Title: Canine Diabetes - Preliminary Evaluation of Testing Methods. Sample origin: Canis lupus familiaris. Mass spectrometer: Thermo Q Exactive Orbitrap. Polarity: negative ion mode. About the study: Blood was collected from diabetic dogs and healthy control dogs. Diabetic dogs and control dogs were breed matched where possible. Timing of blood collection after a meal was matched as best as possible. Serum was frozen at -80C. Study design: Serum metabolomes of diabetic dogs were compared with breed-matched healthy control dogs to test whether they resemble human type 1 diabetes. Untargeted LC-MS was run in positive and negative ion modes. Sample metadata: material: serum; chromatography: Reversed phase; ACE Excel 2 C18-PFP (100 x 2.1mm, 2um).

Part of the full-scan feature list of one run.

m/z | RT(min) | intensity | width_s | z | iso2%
88.9015 | 5.88 | 3.5e4 | 9 | - | -
89.0753 | 5.90 | 1.3e5 | 6 | - | -
88.8987 | 5.90 | 8.6e4 | 4 | - | -
189.9993 | 5.90 | 5.4e4 | 48 | - | -
264.0546 | 5.90 | 4.2e4 | 7 | - | -
267.0734 | 5.90 | 4.0e4 | 4 | - | -
88.9655 | 5.94 | 1.6e5 | 18 | - | -
153.0229 | 5.94 | 5.7e4 | 11 | - | -
161.0456 | 5.95 | 1.5e5 | 6 | - | -
89.0111 | 5.95 | 1.1e5 | 6 | - | -
253.0307 | 5.95 | 5.9e4 | 6 | - | -
216.9803 | 5.95 | 4.4e4 | 7 | - | -
315.0013 | 5.95 | 4.4e4 | 6 | - | -
334.9933 | 5.95 | 4.3e4 | 6 | - | -
160.8420 | 5.96 | 2.4e5 | 18 | - | -
162.8391 | 5.96 | 2.4e5 | 18 | - | -
229.0328 | 5.96 | 2.2e5 | 6 | 1 | 8
247.0132 | 5.96 | 2.0e5 | 6 | 1 | -
175.0143 | 5.96 | 1.2e5 | 6 | - | -
115.0401 | 5.96 | 1.2e5 | 7 | - | -
257.1006 | 5.96 | 8.4e4 | 4 | - | -
291.0033 | 5.96 | 8.3e4 | 6 | - | -
164.8360 | 5.96 | 7.3e4 | 18 | - | -
177.0114 | 5.96 | 4.4e4 | 5 | - | -
236.9849 | 5.96 | 3.5e4 | 6 | - | -
176.0386 | 5.98 | 1.4e5 | 5 | - | -
71.0495 | 5.98 | 9.4e4 | 5 | - | -
243.1348 | 5.98 | 4.4e4 | 6 | - | -
157.0480 | 5.98 | 3.4e4 | 6 | - | -
362.0842 | 5.99 | 6.3e4 | 3 | - | -
174.0043 | 5.99 | 5.4e4 | 44 | - | -
270.0731 | 5.99 | 4.8e4 | 3 | - | -
92.0250 | 6.00 | 1.2e5 | 13 | - | -
101.0072 | 6.00 | 5.7e4 | 62 | - | -
146.9612 | 6.06 | 2.7e5 | 315 | - | -
166.9244 | 6.06 | 7.0e4 | 119 | - | -
310.9318 | 6.06 | 3.5e4 | 35 | - | -
184.9702 | 6.07 | 3.6e4 | 146 | - | -
403.0483 | 6.10 | 1.3e5 | 5 | 1 | -
149.0091 | 6.10 | 6.6e4 | 49 | - | -
